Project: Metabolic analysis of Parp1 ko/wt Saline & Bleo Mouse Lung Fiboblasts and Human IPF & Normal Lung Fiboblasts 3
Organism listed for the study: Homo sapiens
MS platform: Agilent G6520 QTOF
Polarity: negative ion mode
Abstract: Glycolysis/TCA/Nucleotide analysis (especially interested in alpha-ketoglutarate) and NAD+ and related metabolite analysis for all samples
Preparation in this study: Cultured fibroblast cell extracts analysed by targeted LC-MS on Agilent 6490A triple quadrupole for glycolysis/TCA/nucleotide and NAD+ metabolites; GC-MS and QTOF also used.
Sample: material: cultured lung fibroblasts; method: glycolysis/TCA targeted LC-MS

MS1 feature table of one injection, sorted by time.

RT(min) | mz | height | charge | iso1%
3.83 | 242.174 | 4.8e2 | - | -
3.84 | 235.176 | 8.3e2 | - | -
3.84 | 316.063 | 6.0e2 | - | -
3.84 | 984.995 | 4.6e2 | - | -
3.84 | 211.062 | 4.6e2 | - | -
3.86 | 280.976 | 5.0e2 | - | -
3.88 | 194.906 | 8.0e2 | - | -
3.88 | 276.045 | 4.9e2 | - | -
3.89 | 347.006 | 6.6e2 | - | -
3.89 | 142.021 | 5.5e2 | - | -
3.89 | 152.932 | 5.4e2 | - | -
3.91 | 999.018 | 7.9e2 | - | -
3.93 | 423.090 | 5.8e2 | - | -
3.94 | 357.931 | 7.3e2 | - | -
3.94 | 183.003 | 7.1e2 | - | -
3.94 | 262.060 | 6.5e2 | - | -
3.94 | 92.927 | 5.4e2 | - | -
3.94 | 345.007 | 4.6e2 | - | -
3.96 | 345.088 | 7.1e2 | - | -
4.01 | 299.003 | 7.6e2 | - | -
4.01 | 365.031 | 4.7e2 | - | -
4.04 | 1006.982 | 5.4e2 | - | -
4.06 | 1176.240 | 5.0e2 | - | -
4.08 | 968.996 | 6.7e2 | - | -
4.08 | 276.932 | 5.7e2 | - | -
4.08 | 725.517 | 5.2e2 | - | -
4.08 | 297.278 | 5.2e2 | - | -
4.08 | 138.019 | 4.5e2 | - | -
4.09 | 232.924 | 8.7e2 | - | -
4.09 | 286.274 | 7.0e2 | - | -
4.09 | 325.014 | 6.7e2 | - | -
4.09 | 305.249 | 6.0e2 | - | -
4.09 | 187.099 | 5.6e2 | - | -
4.09 | 265.150 | 5.5e2 | - | -
4.11 | 279.235 | 6.0e2 | - | -
4.11 | 989.007 | 5.2e2 | - | -
4.11 | 436.083 | 4.6e2 | - | -
4.13 | 365.267 | 9.2e2 | - | -
4.13 | 249.154 | 7.6e2 | - | -
4.13 | 357.929 | 7.0e2 | - | -
4.13 | 225.084 | 4.9e2 | - | -
4.14 | 756.986 | 5.5e2 | - | -
4.16 | 177.039 | 7.8e2 | - | -
4.18 | 319.240 | 9.3e2 | - | -
4.18 | 312.908 | 8.2e2 | - | -
4.18 | 293.176 | 8.1e2 | - | -
4.18 | 174.991 | 7.2e2 | - | -
4.18 | 332.915 | 6.8e2 | - | -
4.18 | 211.065 | 4.9e2 | - | -
4.18 | 282.250 | 4.7e2 | - | -
4.19 | 341.223 | 6.1e2 | - | -
4.21 | 305.018 | 7.6e2 | - | -
4.21 | 262.062 | 5.0e2 | - | -
4.21 | 242.172 | 4.8e2 | - | -
4.21 | 444.968 | 4.4e2 | - | -
4.23 | 345.090 | 6.8e2 | - | -
4.23 | 885.549 | 4.9e2 | - | -
4.26 | 593.974 | 7.3e2 | - | -
4.26 | 136.890 | 7.3e2 | - | -
4.26 | 347.012 | 6.1e2 | - | -
4.26 | 282.248 | 5.8e2 | - | -
4.26 | 271.156 | 5.7e2 | - | -
4.26 | 325.182 | 5.6e2 | - | -
4.26 | 265.146 | 5.1e2 | - | -
4.26 | 136.933 | 5.0e2 | - | -
4.26 | 1006.980 | 4.9e2 | - | -
4.28 | 150.931 | 5.5e2 | - | -
4.28 | 187.096 | 5.1e2 | - | -
4.29 | 209.069 | 7.2e2 | - | -
4.29 | 608.103 | 4.7e2 | - | -
4.31 | 449.096 | 6.0e2 | - | -
4.32 | 1036.067 | 5.5e2 | - | -
4.32 | 1010.026 | 4.8e2 | - | -
4.32 | 935.964 | 4.5e2 | - | -
4.34 | 968.992 | 6.4e2 | - | -
4.34 | 423.092 | 5.2e2 | - | -
4.37 | 257.924 | 6.4e2 | - | -
4.37 | 709.942 | 6.0e2 | - | -
4.39 | 116.071 | 6.8e2 | - | -
4.39 | 242.214 | 4.5e2 | - | -
4.41 | 867.003 | 5.8e2 | - | -
4.41 | 303.232 | 5.7e2 | - | -
4.42 | 305.022 | 8.2e2 | - | -
4.42 | 249.972 | 5.7e2 | - | -
4.42 | 1176.245 | 4.9e2 | - | -
4.44 | 286.101 | 5.8e2 | - | -
4.44 | 209.064 | 5.3e2 | - | -
4.47 | 365.031 | 5.6e2 | - | -
4.49 | 130.087 | 1.0e3 | - | -
4.49 | 223.024 | 7.7e2 | - | -
4.49 | 215.032 | 7.3e2 | - | -
4.49 | 194.907 | 5.0e2 | - | -
4.51 | 299.003 | 8.0e2 | - | -
4.51 | 316.062 | 5.4e2 | - | -
4.51 | 481.963 | 5.1e2 | - | -
4.51 | 429.010 | 4.9e2 | - | -
4.51 | 757.984 | 4.9e2 | - | -
4.52 | 417.073 | 1.0e3 | - | -
4.52 | 151.051 | 5.7e2 | - | -
4.52 | 280.980 | 5.7e2 | - | -
4.54 | 176.988 | 9.3e2 | - | -
4.54 | 262.062 | 6.3e2 | - | -
4.54 | 593.977 | 5.9e2 | - | -
4.54 | 305.250 | 4.6e2 | - | -
4.56 | 329.091 | 4.9e2 | - | -
4.57 | 365.026 | 5.3e2 | - | -
4.59 | 386.813 | 4.9e2 | - | -
4.61 | 279.231 | 6.1e2 | - | -
4.62 | 113.021 | 8.5e2 | - | -
4.62 | 379.249 | 5.7e2 | - | -
4.62 | 968.991 | 5.3e2 | - | -
4.62 | 469.944 | 5.0e2 | - | -
4.64 | 215.035 | 5.5e2 | - | -
4.64 | 984.990 | 5.1e2 | - | -
4.66 | 194.907 | 8.3e2 | - | -
4.66 | 249.972 | 5.0e2 | - | -
4.67 | 249.976 | 5.5e2 | - | -
4.69 | 271.084 | 8.1e2 | - | -
4.69 | 1062.024 | 7.7e2 | - | -
4.69 | 347.011 | 7.5e2 | - | -
4.69 | 225.078 | 7.1e2 | - | -
4.69 | 999.004 | 6.3e2 | - | -
4.69 | 858.977 | 4.9e2 | - | -
4.71 | 130.993 | 5.9e2 | - | -
4.72 | 293.178 | 6.9e2 | - | -
4.72 | 276.048 | 5.4e2 | - | -
4.72 | 303.231 | 4.5e2 | - | -
4.76 | 449.099 | 5.0e2 | - | -
4.77 | 897.018 | 8.5e2 | - | -
4.77 | 999.019 | 7.8e2 | - | -
4.77 | 994.027 | 5.8e2 | - | -
4.77 | 1080.009 | 5.7e2 | - | -
4.77 | 325.017 | 5.4e2 | - | -
4.79 | 209.069 | 7.7e2 | - | -
4.79 | 271.156 | 6.7e2 | - | -
4.79 | 312.907 | 6.6e2 | - | -
4.79 | 150.932 | 6.2e2 | - | -
4.79 | 345.009 | 5.3e2 | - | -
4.81 | 357.929 | 8.4e2 | - | -
4.81 | 423.094 | 5.4e2 | - | -
4.81 | 242.174 | 4.7e2 | - | -
4.82 | 386.820 | 4.6e2 | - | -
4.84 | 345.087 | 6.9e2 | - | -
4.87 | 138.017 | 5.6e2 | - | -
4.89 | 232.922 | 8.1e2 | - | -
4.89 | 725.527 | 6.1e2 | - | -
4.89 | 228.201 | 5.3e2 | - | -
4.89 | 305.249 | 4.8e2 | - | -
4.91 | 380.993 | 4.8e2 | - | -
4.92 | 213.185 | 5.9e2 | - | -
4.92 | 279.234 | 5.8e2 | - | -
4.92 | 882.998 | 4.5e2 | - | -
4.94 | 286.105 | 5.5e2 | - | -
4.95 | 305.247 | 7.7e2 | - | -
4.95 | 249.976 | 5.6e2 | - | -
4.95 | 181.001 | 5.3e2 | - | -
4.95 | 152.931 | 5.2e2 | - | -
4.97 | 232.925 | 6.9e2 | - | -
4.99 | 305.015 | 6.9e2 | - | -
4.99 | 209.068 | 6.6e2 | - | -
4.99 | 357.933 | 6.3e2 | - | -
4.99 | 380.984 | 5.3e2 | - | -
4.99 | 257.922 | 5.1e2 | - | -
5.00 | 197.810 | 4.5e2 | - | -
5.02 | 330.916 | 9.9e2 | - | -
5.02 | 417.072 | 8.7e2 | - | -
5.02 | 312.910 | 7.2e2 | - | -
5.02 | 867.002 | 5.3e2 | - | -
5.04 | 968.997 | 8.8e2 | - | -
5.04 | 311.165 | 6.6e2 | - | -
5.04 | 271.088 | 6.5e2 | - | -
5.04 | 276.049 | 5.4e2 | - | -
5.05 | 174.994 | 6.9e2 | - | -
5.05 | 150.936 | 5.5e2 | - | -
5.07 | 136.891 | 6.6e2 | - | -
5.07 | 388.818 | 4.7e2 | - | -
5.07 | 1010.018 | 4.7e2 | - | -
5.09 | 299.003 | 9.8e2 | - | -
5.09 | 174.990 | 8.4e2 | - | -
5.09 | 183.005 | 7.2e2 | - | -
5.09 | 303.230 | 6.6e2 | - | -
5.09 | 142.020 | 4.9e2 | - | -
5.09 | 94.924 | 4.8e2 | - | -
5.10 | 269.244 | 9.2e2 | - | -
5.10 | 223.018 | 7.7e2 | - | -
5.10 | 116.071 | 6.2e2 | - | -
5.10 | 130.085 | 6.0e2 | - | -
5.12 | 215.031 | 7.2e2 | - | -
5.12 | 450.101 | 4.9e2 | - | -
5.12 | 136.934 | 4.9e2 | - | -
5.14 | 330.915 | 9.9e2 | 1 | 35
5.15 | 201.036 | 4.9e2 | - | -
5.17 | 150.933 | 8.2e2 | - | -
5.17 | 603.957 | 6.8e2 | - | -
5.17 | 345.086 | 6.3e2 | - | -
5.17 | 909.993 | 4.5e2 | - | -
5.19 | 347.007 | 9.5e2 | - | -
5.19 | 935.960 | 9.2e2 | - | -
5.19 | 387.017 | 8.4e2 | - | -
5.19 | 960.976 | 8.4e2 | - | -
